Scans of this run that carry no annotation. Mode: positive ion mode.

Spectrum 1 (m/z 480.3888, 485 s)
89.0571 40
95.0908 43
97.1029 39
107.0863 37
151.1398 47
153.0890 40
161.0839 62
239.1502 44
240.1513 44
257.1868 38
306.8344 43
405.3797 40
435.3750 100
436.3708 67
438.2448 41
463.3907 35
464.4184 58
480.3887 98

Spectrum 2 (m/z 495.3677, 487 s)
135.1114 18
239.1266 11
241.2524 11
256.9542 12
310.8802 14
311.8343 11
315.2912 11
330.1574 16
333.3039 12
346.8122 11
349.2711 15
360.7852 15
391.2283 14
397.7788 14
426.7272 16
449.3764 12
455.2575 11
495.3680 100

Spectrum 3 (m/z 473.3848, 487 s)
97.0981 26
123.1153 23
125.1031 29
140.0665 24
141.1272 25
198.0922 24
217.1448 45
218.1506 31
239.2352 50
295.0851 26
313.2701 80
339.0410 24
455.3759 100
455.4654 31
455.7200 26
456.3707 66
463.8318 29
471.3719 48

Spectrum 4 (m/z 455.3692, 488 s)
123.1153 38
125.0908 33
139.1152 28
140.0665 49
164.1183 28
199.1344 29
205.1091 30
239.2680 38
282.8759 24
322.7833 24
329.2298 20
408.3512 21
453.3719 25
455.3652 100

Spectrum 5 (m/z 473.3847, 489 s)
109.0641 43
109.0974 46
150.9981 42
199.0924 46
217.1445 40
222.9954 43
239.2435 57
257.2444 37
262.1652 41
269.9407 45
291.0807 54
313.2831 39
353.3513 39
374.1608 50
454.8420 47
455.3776 100
459.3089 51
471.3746 46

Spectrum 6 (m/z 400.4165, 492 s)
185.1521 16
207.1816 17
210.8229 20
235.2021 22
301.2852 19
312.1789 18
332.8219 17
338.3756 22
350.8152 19
353.3255 21
358.4446 16
382.4003 53
383.4081 18
384.3427 20
385.4154 15
393.2053 32
398.2911 26
400.4187 100

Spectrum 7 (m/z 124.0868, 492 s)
82.9419 24
124.0854 100

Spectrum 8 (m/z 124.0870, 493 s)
75.0393 6
124.0861 100

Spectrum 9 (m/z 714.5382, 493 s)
89.0580 33
101.0955 41
139.0379 40
189.1360 35
216.9161 30
261.1619 31
346.7902 31
369.0984 36
429.3762 35
451.3173 32
456.3485 33
513.4151 37
525.4077 33
570.3860 31
680.4491 31
695.1146 61
711.3992 31
714.5406 100

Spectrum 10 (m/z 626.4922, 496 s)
119.0859 27
133.0835 19
137.1318 23
177.1259 26
195.1100 21
282.2214 21
317.1724 19
372.2204 22
378.3142 25
418.8593 29
439.2367 21
448.3116 25
507.3034 20
581.4550 29
589.4434 20
609.4749 25
623.4506 20
626.4886 100

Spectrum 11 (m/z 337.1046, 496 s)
113.1334 53
173.0147 100
208.8158 35
242.8611 86
319.2789 30
335.2089 77

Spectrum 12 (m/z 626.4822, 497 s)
133.0788 35
141.0895 53
177.0887 37
259.1707 40
278.1879 40
291.0931 41
294.1810 35
299.2937 37
317.1826 49
338.1047 44
349.2750 39
356.0770 42
364.3207 44
442.8851 46
465.3745 37
536.2626 37
611.5987 36
626.4822 100

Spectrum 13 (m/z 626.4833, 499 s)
101.0954 29
155.1894 35
177.1112 35
247.2049 29
308.3020 30
319.2251 34
324.2386 25
325.3205 32
333.1370 41
366.2660 27
373.3421 29
395.3165 39
411.6680 26
427.3517 46
441.3383 27
487.3844 29
624.4645 38
626.4767 100

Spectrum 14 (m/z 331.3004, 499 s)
96.0957 20
99.0649 44
105.0328 43
140.0688 45
149.0602 62
162.9032 31
180.9186 45
186.8464 42
202.8887 40
213.0075 43
218.8733 31
239.2403 53
295.0954 37
313.1275 56
313.2859 44
331.3004 100

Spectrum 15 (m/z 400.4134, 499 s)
141.0918 40
217.0097 39
247.0517 42
261.1104 40
269.8623 54
297.3296 49
301.2882 52
332.8758 43
352.3970 44
363.3233 52
382.4074 37
383.3647 45
384.2878 31
384.7829 36
385.2314 46
391.3896 32
398.3355 71
400.4087 100

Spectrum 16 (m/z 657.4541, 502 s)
175.0941 31
187.1371 36
189.1085 36
227.1267 44
228.1337 48
229.1469 28
231.1228 60
288.0145 30
307.1513 30
313.2754 53
341.2002 34
383.2120 40
399.1978 41
402.2237 52
465.3612 32
471.3542 39
639.4389 100
640.4609 40

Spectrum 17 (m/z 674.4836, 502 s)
114.0591 34
125.0930 28
213.1135 31
214.1201 37
227.1528 31
232.1264 32
240.0434 36
245.1399 35
364.1801 30
383.1976 58
401.2166 39
402.2183 46
522.8040 39
525.4117 30
626.5854 29
639.4456 100
640.4503 40
671.3317 37

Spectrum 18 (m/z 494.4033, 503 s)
89.0598 23
113.1343 24
133.0847 54
162.9006 23
184.8895 29
211.2470 28
239.1530 27
240.1605 34
249.0900 26
299.2969 20
304.8006 19
343.3297 20
350.2413 30
382.8315 27
449.3868 41
450.3840 22
458.3334 23
494.4068 100

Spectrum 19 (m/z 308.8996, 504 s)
101.0595 85
133.0971 51
139.1176 61
158.1580 28
175.0365 100
180.9160 85
182.8947 46
184.8896 65
202.8717 69
219.1470 24
237.1143 71
238.0703 50
240.9068 39
250.1361 51
261.9013 62
284.9931 43
287.9170 35
308.8996 99

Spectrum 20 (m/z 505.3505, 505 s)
125.0552 17
161.0840 17
182.9000 18
184.8868 26
202.9877 15
242.8607 19
253.8756 15
313.2675 14
341.3326 14
346.7826 15
401.0287 18
443.3494 14
465.3614 16
467.3534 14
468.3639 13
502.3936 19
503.3361 15
505.3507 100

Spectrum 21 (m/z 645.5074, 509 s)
109.0995 73
115.0742 83
140.0666 87
198.8682 75
233.0818 76
236.9400 76
255.2302 90
277.1016 82
279.1732 73
285.8161 83
297.2167 100
353.2245 90
369.3545 76
405.2921 82
411.3216 73
483.3337 87
601.4597 84
626.4868 76

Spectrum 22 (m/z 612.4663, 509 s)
113.0593 35
137.0945 52
140.0721 36
140.0972 35
145.0989 36
161.1270 36
223.2034 38
272.1042 42
287.0273 37
311.2941 42
313.2897 36
329.2446 100
330.2498 72
375.2116 35
379.0413 38
409.3404 38
597.5606 59
610.4479 39

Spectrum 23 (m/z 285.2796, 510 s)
111.1145 44
117.0896 50
125.0953 44
127.1447 43
139.1223 51
145.9621 35
161.1547 41
164.0751 45
185.8884 19
205.1974 44
238.8746 39
239.1543 44
250.1832 51
251.2093 38
258.8954 29
285.2822 100

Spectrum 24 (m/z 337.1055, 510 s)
96.0763 26
168.0484 25
299.9543 24
319.2891 35
321.2066 24
335.3431 16
337.1065 100

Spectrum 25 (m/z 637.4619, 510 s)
133.0948 43
255.1157 48
266.1360 54
285.9705 58
307.1550 49
317.7422 65
329.2462 71
372.6626 52
429.1743 55
479.1598 54
492.8682 46
522.3271 54
590.1966 50
616.3569 51
620.4601 65
631.4370 60
635.4179 42
635.4776 100

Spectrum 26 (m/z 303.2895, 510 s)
89.0692 63
113.0592 79
122.0193 45
137.1316 35
160.9100 29
224.0773 47
242.2106 37
243.8625 39
254.9062 32
258.0070 52
271.9171 36
279.8615 44
281.9038 39
284.8018 34
284.9628 45
285.2841 100
286.2779 36
301.1675 35

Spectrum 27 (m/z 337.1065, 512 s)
80.9479 27
140.0688 37
186.1839 40
235.9829 45
236.8785 48
256.2696 28
288.7371 5
298.3142 39
319.2287 30
335.1938 18
337.1063 100

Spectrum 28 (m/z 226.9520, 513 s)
90.9780 100
130.0211 4
158.9668 32
158.9991 18
161.9632 24
189.0895 45

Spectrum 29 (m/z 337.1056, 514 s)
108.0884 46
133.0741 32
167.9221 51
180.9159 28
184.1119 34
184.8869 29
190.9117 33
193.0824 30
256.2632 36
277.9491 19
293.9388 37
300.8087 25
315.9057 40
319.2907 61
335.3176 40
337.1024 100

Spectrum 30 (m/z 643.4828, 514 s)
107.0863 48
141.0894 37
171.0126 39
214.1609 42
223.1201 37
227.1277 64
235.0981 49
242.8507 39
245.1392 96
253.2552 37
313.2771 68
346.7826 38
347.2109 44
387.2379 100
483.3695 82
584.8094 42
625.4589 78
639.1180 38

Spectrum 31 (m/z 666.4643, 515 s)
140.0721 35
148.9385 30
157.1024 32
163.1088 30
177.1150 38
189.0075 34
195.1097 31
203.0331 34
220.8660 35
299.9990 29
352.0444 31
365.8209 33
382.7811 40
393.2678 30
409.2113 48
600.4161 42
663.4468 31
666.4621 100

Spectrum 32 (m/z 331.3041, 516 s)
131.1160 38
149.0617 100
150.0615 28
162.9260 23
190.9117 17
204.0967 29
206.1295 22
221.1704 32
228.9060 21
230.8772 28
277.2767 18
302.0478 21
307.9637 32
308.9204 14
312.6914 33

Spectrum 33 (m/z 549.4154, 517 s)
80.9497 100
132.9870 70
175.0942 78
199.1344 67
226.9521 78
242.0280 96
285.2245 72
298.3485 75
308.9833 63
358.7603 72
504.1642 66
505.6740 73
512.4018 75
528.9905 64
537.0130 72
537.4830 85
538.0040 90
543.8806 73

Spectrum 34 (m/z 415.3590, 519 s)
129.0664 9
133.0949 21
175.1180 28
177.1072 14
179.1103 23
189.0267 11
208.9076 13
242.8423 23
248.1280 16
269.1347 17
289.2578 26
301.1400 17
333.8052 15
349.9181 21
397.4184 10
398.3304 17
413.2761 26
415.3620 100

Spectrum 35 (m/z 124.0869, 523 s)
120.4628 14
124.0860 100

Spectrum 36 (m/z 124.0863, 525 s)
124.0367 10
124.0866 100
124.5398 3

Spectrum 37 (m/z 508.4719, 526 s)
130.1640 24
133.1108 21
145.0987 19
181.9415 20
183.9582 23
248.0057 21
280.2652 30
290.2965 18
298.2729 33
308.2920 19
343.0794 19
346.7826 31
381.8210 19
469.3780 21
487.3932 21
490.4703 19
497.2914 20
508.4665 100

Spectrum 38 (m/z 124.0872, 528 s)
107.0534 23
124.0859 100

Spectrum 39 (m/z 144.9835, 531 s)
103.9741 14
121.9647 100
122.9677 35
131.9597 22
144.9809 73

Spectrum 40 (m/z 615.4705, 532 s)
189.1250 82
217.1972 78
283.0799 85
310.8381 85
325.2560 91
353.1307 80
365.1407 94
411.3598 77
425.3485 80
427.3511 91
429.3715 77
446.6750 100
469.3571 83
488.3635 78
550.6752 78
577.4579 86
613.5518 78
615.4745 85

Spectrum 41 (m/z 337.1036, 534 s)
145.0796 17
190.8980 20
222.9152 22
226.9492 18
242.8453 23
275.2051 13
307.7092 22
320.2525 4
325.1915 29
327.9037 23
335.1830 13
337.1031 100

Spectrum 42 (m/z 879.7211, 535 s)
254.8716 10
264.2632 10
410.3990 9
429.3668 12
448.3789 11
451.3549 100
452.3609 31
454.3594 10
469.3631 66
470.3661 19
473.0183 10
488.3730 10
683.3049 10
708.8676 10
713.3100 10
721.5099 10
877.8236 13
879.7263 32

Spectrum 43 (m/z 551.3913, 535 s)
102.1316 7
111.0916 7
217.0921 8
239.1288 15
269.1871 6
275.8456 6
280.2045 8
294.2699 7
298.2803 6
353.2172 9
384.7444 8
395.4555 7
486.8191 7
506.4753 7
528.3834 7
539.4998 7
549.4590 7
551.3915 100

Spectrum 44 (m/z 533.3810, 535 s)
90.9857 7
158.9592 8
161.0893 10
195.1266 10
226.9435 6
233.8929 7
273.1646 6
285.8129 7
315.3022 7
316.2879 7
316.8573 5
327.0156 7
333.1919 8
459.2839 5
515.8148 6
520.5347 5
531.3762 5
533.3824 100

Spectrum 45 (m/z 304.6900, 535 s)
90.9762 45
93.0702 41
113.0615 35
116.9758 45
148.9411 49
156.9081 31
162.9136 51
168.0331 50
174.8710 34
185.8913 55
205.1207 48
222.0408 47
226.0878 51
238.9026 37
281.9109 60
287.1992 46
293.1827 100
294.1779 55

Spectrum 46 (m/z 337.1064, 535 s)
114.0848 39
158.9492 42
168.0383 30
184.8910 45
200.8637 30
251.9096 30
252.8760 34
281.9175 17
309.8230 36
319.1830 31
335.2125 33
337.1089 100

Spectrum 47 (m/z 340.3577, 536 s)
163.1165 11
169.0395 8
196.8660 11
225.9083 12
242.8485 10
275.2646 7
279.2368 7
299.8856 8
316.8607 6
340.3571 100

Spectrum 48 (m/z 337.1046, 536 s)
140.0736 65
199.9574 46
224.8816 10
256.0502 43
272.9147 48
275.0404 27
302.8051 28
312.9343 54
316.9633 75
324.2854 27
337.1055 100

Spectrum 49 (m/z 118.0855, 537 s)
108.9957 3
118.0864 100

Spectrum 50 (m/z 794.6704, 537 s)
98.1096 29
128.8858 24
165.0136 22
203.8868 23
233.0180 20
255.2351 37
269.2473 77
270.2513 27
283.2629 100
284.2643 27
291.9486 22
369.7939 20
383.1315 20
421.7118 22
503.3019 20
762.5314 21
793.0060 24
794.6635 31

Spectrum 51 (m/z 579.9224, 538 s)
158.9616 43
169.0498 49
173.1514 47
174.1617 53
181.8209 49
185.1330 46
214.1552 50
226.9493 46
243.1708 49
251.1936 49
284.8052 44
298.7505 59
328.8116 48
359.2690 54
359.7590 53
362.8273 46
571.4214 54
577.4229 100

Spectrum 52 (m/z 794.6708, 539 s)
109.0620 17
143.1108 18
171.1004 18
184.8868 20
193.1155 20
233.1665 22
233.9108 19
255.2339 35
263.2025 20
269.2468 56
283.2610 81
284.2734 32
288.2103 18
344.8971 20
385.2080 17
497.3623 27
779.6376 21
794.6705 100

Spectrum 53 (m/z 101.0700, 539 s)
98.0072 57
101.0696 100

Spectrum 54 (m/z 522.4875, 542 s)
101.0695 55
153.1064 57
176.1192 51
190.9036 47
191.9158 69
192.1417 52
218.9176 52
262.2683 50
266.2399 60
294.2807 59
343.3197 60
413.3682 58
461.3778 56
479.3863 47
481.5040 55
505.4376 49
505.4778 62
522.4946 100

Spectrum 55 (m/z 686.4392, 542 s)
117.0919 20
155.0682 16
184.8843 18
249.9004 17
267.1165 17
295.8952 18
309.2072 19
341.3057 21
352.8957 18
384.1361 19
429.2774 25
452.0821 18
553.3285 18
621.6891 21
654.4830 18
671.5128 25
674.3542 17
686.4387 100

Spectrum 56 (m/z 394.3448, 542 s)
85.0994 42
101.0575 39
108.9998 35
165.9291 35
168.0356 42
183.0454 39
184.8843 43
226.9463 30
263.9322 47
266.8793 36
322.2516 49
322.2980 41
323.2552 35
324.2639 47
346.7866 39
374.1956 40
377.3208 42
394.3470 100

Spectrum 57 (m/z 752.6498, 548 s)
139.1504 41
161.0310 46
188.1039 60
226.9461 45
251.1242 47
269.2509 81
274.9742 60
283.2627 57
335.1137 41
346.7825 44
417.7729 50
438.2740 44
464.7269 48
526.9213 42
528.7573 45
588.4879 42
750.1039 55
752.6493 100

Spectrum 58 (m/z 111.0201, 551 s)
88.0068 34
90.5066 40
99.5120 100
100.5136 51
101.4297 12
108.5213 40

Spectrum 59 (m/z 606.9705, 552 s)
114.0911 66
115.1136 50
158.1707 48
164.9371 64
173.1507 100
175.1332 100
217.2063 52
242.9168 67
269.7222 51
272.1961 50
286.8354 53
293.1626 50
336.7721 54
359.2655 73
366.2931 52
597.9449 49
603.4019 56
606.9768 57

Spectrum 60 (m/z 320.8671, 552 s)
158.9316 56
184.8862 100
202.9031 36
248.1250 53
252.8728 47
259.9075 21
263.1158 24
270.8792 38
284.8122 38

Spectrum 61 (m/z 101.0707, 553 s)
93.8389 54
101.0711 100

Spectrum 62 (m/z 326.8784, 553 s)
90.9767 40
91.9802 43
98.9641 34
98.9839 46
141.9291 27
158.9634 100
160.9101 18
191.0219 19
199.0056 34
210.8863 37
232.8573 17
234.9186 22
235.8977 25
261.8919 24
279.8952 29
281.8941 25
285.1544 22
325.2815 27

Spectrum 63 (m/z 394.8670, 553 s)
133.0835 71
158.9626 100
158.9918 75
168.0459 66
172.1189 81
172.8447 48
226.9532 92
227.9538 62
261.1011 39
262.8805 41
310.1344 46
322.2482 66
323.2531 66
324.7940 82
359.0696 56
377.2592 58
392.3660 71
393.2975 58

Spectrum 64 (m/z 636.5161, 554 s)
97.1001 56
159.1195 49
177.1627 45
189.1634 51
198.9999 46
229.2039 66
235.2415 46
259.0746 47
298.8777 69
301.2917 52
308.8192 54
338.1083 43
352.7947 53
395.3625 58
396.3727 67
413.3786 100
501.8994 48
632.4365 57

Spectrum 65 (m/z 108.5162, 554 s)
106.0151 100

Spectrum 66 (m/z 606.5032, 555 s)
119.0858 28
163.0022 26
163.1469 27
283.2874 35
284.9092 29
319.8257 26
327.2993 32
346.8382 29
370.3598 26
393.3468 26
394.3686 27
399.3665 28
400.8060 29
410.8538 30
421.7892 28
603.4696 26
604.4044 28
606.5111 100

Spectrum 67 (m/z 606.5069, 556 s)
99.0413 34
117.0919 32
133.1018 31
137.1318 38
177.1629 39
184.8878 30
202.9087 46
229.1890 34
355.0688 30
359.0017 31
416.3931 33
419.3271 35
442.7808 30
491.7615 36
492.8730 32
559.1096 39
591.5163 30
606.5007 100

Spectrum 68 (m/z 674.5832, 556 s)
115.0721 22
203.0786 24
208.8961 24
241.2187 25
253.2194 33
254.2149 22
265.9125 24
281.2450 100
295.0888 23
295.2699 33
324.7689 22
425.3859 23
476.3662 22
510.8825 21
511.4129 23
671.5181 38
672.4954 40
674.5931 21

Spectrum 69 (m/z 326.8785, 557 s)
90.9756 100
116.9693 41
158.9643 83
159.9683 33
176.9781 46
180.9187 55
190.9037 40
208.8875 31
209.1059 15
222.9124 42
279.9049 40
283.2842 9
287.2125 35
300.8193 17
303.9236 29

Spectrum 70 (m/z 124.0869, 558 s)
97.0648 9
124.0869 100

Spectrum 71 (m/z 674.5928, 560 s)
184.8870 44
185.9427 52
249.1436 41
281.2516 95
281.3069 54
296.2750 47
305.2211 44
342.9103 48
351.2917 42
377.3209 43
393.2011 45
436.7733 54
586.4551 43
671.3892 45
671.4561 42
671.9044 61
672.4910 53
674.5888 100

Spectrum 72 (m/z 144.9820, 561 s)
103.0518 30
103.9606 30
104.0445 24
117.9583 21
120.1425 21
121.9660 100
122.9721 13
123.9639 23
131.9734 20
144.9812 90

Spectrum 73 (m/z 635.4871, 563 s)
117.0898 97
173.1549 100
174.1541 59
217.2005 58
231.1970 57
234.1758 79
238.9088 59
252.0611 59
255.2399 56
269.7227 58
301.2246 92
307.7411 77
397.3039 78
414.8411 59
617.4540 68
627.4727 59
629.9451 54
633.4511 97

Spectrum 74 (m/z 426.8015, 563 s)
90.9757 100
115.0786 56
125.9775 30
136.0839 60
156.0452 56
190.9011 65
191.0632 53
203.1411 38
207.9922 48
209.0658 48
259.8947 45
269.1414 44
285.8129 34
312.8342 33
322.3161 36
334.1724 32
409.2924 36
425.2918 40

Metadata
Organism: Homo sapiens
MS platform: maXis
Clinical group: healthy
Time: week 1.5
Treatment: no beauty products
Method: C18 positive ESI, maXis Q-TOF
Material: skin swab, Foot
Data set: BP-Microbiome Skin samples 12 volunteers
